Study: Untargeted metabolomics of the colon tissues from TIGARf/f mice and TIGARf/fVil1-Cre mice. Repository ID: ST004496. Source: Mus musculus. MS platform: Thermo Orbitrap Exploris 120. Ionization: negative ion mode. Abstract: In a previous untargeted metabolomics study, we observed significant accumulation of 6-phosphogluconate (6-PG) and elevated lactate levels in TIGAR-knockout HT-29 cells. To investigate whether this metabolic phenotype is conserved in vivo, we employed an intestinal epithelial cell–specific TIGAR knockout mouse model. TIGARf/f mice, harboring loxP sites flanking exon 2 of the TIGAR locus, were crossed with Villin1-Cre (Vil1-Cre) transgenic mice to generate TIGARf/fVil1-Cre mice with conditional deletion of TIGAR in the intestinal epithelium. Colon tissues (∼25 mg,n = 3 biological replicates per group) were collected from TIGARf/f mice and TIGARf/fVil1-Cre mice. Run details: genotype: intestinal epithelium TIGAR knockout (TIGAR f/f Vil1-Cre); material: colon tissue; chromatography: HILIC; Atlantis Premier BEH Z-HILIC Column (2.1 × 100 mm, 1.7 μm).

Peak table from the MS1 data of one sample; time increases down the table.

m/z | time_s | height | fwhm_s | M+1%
101.0244 | 195 | 6.5e5 | 2 | -
116.9286 | 195 | 4.7e5 | 5 | -
88.0404 | 195 | 1.2e6 | 3 | -
265.0442 | 195 | 7.7e5 | 3 | 10
126.9050 | 195 | 3.9e5 | 6 | -
112.0517 | 195 | 1.8e6 | 1 | -
202.0485 | 195 | 7.3e5 | 3 | 8
284.0517 | 195 | 4.1e5 | 3 | 15
115.0594 | 195 | 3.6e5 | 4 | -
362.1451 | 195 | 8.4e5 | 2 | 23
262.0697 | 195 | 6.4e5 | 3 | 17
244.0674 | 195 | 4.3e5 | 3 | -
163.0612 | 196 | 1.1e6 | 1 | -
163.0401 | 196 | 9.3e5 | 2 | 11
136.8920 | 196 | 7.5e5 | 1 | -
238.0252 | 196 | 7.0e5 | 3 | 12
112.0517 | 196 | 1.9e6 | 8 | -
135.8948 | 197 | 7.0e5 | 1 | -
101.0244 | 197 | 1.1e6 | 2 | -
99.0088 | 197 | 8.7e5 | 3 | -
119.9470 | 197 | 7.2e5 | 4 | -
111.0088 | 197 | 4.3e5 | 1 | -
153.8686 | 197 | 3.8e5 | 4 | -
94.9251 | 198 | 1.3e6 | 2 | -
126.9050 | 198 | 4.5e5 | 3 | -
129.0194 | 198 | 2.4e6 | 1 | -
146.0459 | 198 | 4.5e5 | 5 | -
136.0074 | 198 | 1.0e6 | 2 | -
215.1038 | 198 | 5.0e5 | 2 | -
112.9881 | 198 | 4.9e5 | 3 | -
176.0565 | 198 | 3.7e5 | 4 | -
163.0612 | 199 | 2.5e6 | 3 | -
204.0878 | 199 | 8.8e5 | 3 | -
217.0398 | 199 | 5.2e5 | 5 | -
101.0244 | 199 | 2.5e6 | 3 | -
217.0538 | 199 | 1.0e6 | 1 | -
87.0087 | 199 | 9.7e5 | 3 | -
132.9002 | 199 | 8.8e5 | 7 | -
275.9865 | 199 | 7.3e5 | 2 | -
371.1423 | 199 | 7.3e5 | 8 | -
280.9971 | 199 | 5.3e5 | 3 | -
350.1087 | 199 | 1.6e6 | 3 | -
157.9082 | 199 | 8.0e5 | 2 | -
273.9894 | 199 | 7.2e5 | 3 | -
208.8452 | 199 | 3.6e5 | 4 | -
308.0775 | 199 | 3.5e5 | 3 | -
155.9111 | 199 | 9.3e5 | 3 | -
144.0303 | 199 | 4.0e5 | 4 | -
217.0412 | 200 | 1.3e6 | 3 | -
210.8424 | 200 | 5.2e5 | 2 | -
181.0767 | 200 | 5.0e5 | 5 | -
149.0459 | 200 | 1.3e6 | 2 | -
150.8867 | 200 | 4.0e5 | 5 | -
167.0211 | 200 | 1.2e6 | 2 | -
266.8039 | 200 | 5.2e5 | 4 | -
162.8391 | 201 | 2.4e6 | 3 | -
217.0553 | 202 | 1.8e6 | 4 | -
144.0666 | 202 | 1.6e6 | 2 | -
110.9758 | 202 | 1.4e6 | 6 | -
164.8396 | 202 | 1.3e6 | 4 | -
285.0616 | 202 | 7.9e5 | 4 | -
475.1100 | 202 | 5.9e5 | 5 | -
166.8362 | 202 | 4.9e5 | 2 | -
219.0388 | 202 | 6.7e5 | 2 | -
219.0548 | 202 | 5.2e5 | 4 | -
164.8377 | 202 | 4.9e5 | 1 | -
129.0194 | 202 | 3.4e6 | 2 | -
287.0423 | 202 | 3.7e5 | 8 | -
190.0721 | 202 | 3.5e5 | 5 | -
163.0612 | 203 | 3.6e6 | 5 | 12
189.0576 | 203 | 8.8e5 | 4 | -
360.0709 | 203 | 8.0e5 | 3 | -
111.0200 | 203 | 5.1e5 | 12 | -
200.0387 | 203 | 4.6e5 | 3 | -
161.0092 | 203 | 4.0e5 | 2 | -
205.0174 | 203 | 3.5e5 | 3 | -
101.0244 | 203 | 3.7e6 | 7 | -
94.9250 | 203 | 3.7e6 | 2 | -
284.0491 | 203 | 2.9e6 | 6 | -
71.0138 | 203 | 2.1e6 | 11 | -
267.0349 | 203 | 1.8e6 | 7 | -
265.0737 | 203 | 1.7e6 | 6 | -
221.0496 | 203 | 1.4e6 | 3 | -
309.0998 | 203 | 1.4e6 | 2 | -
164.8394 | 203 | 1.4e6 | 1 | -
164.8360 | 203 | 1.3e6 | 6 | -
381.0840 | 203 | 1.3e6 | 4 | -
206.0458 | 203 | 1.3e6 | 9 | -
249.0243 | 203 | 1.0e6 | 2 | -
137.8919 | 203 | 8.3e5 | 4 | -
219.0387 | 203 | 7.5e5 | 4 | -
245.1143 | 203 | 7.4e5 | 5 | -
201.8020 | 203 | 6.0e5 | 5 | -
126.9050 | 203 | 5.6e5 | 7 | -
158.9391 | 203 | 5.5e5 | 7 | -
266.0385 | 203 | 4.9e5 | 6 | -
82.9610 | 203 | 4.1e5 | 12 | -
206.0718 | 203 | 2.0e6 | 3 | -
135.8948 | 203 | 1.7e6 | 6 | -
278.0929 | 203 | 9.7e5 | 4 | -
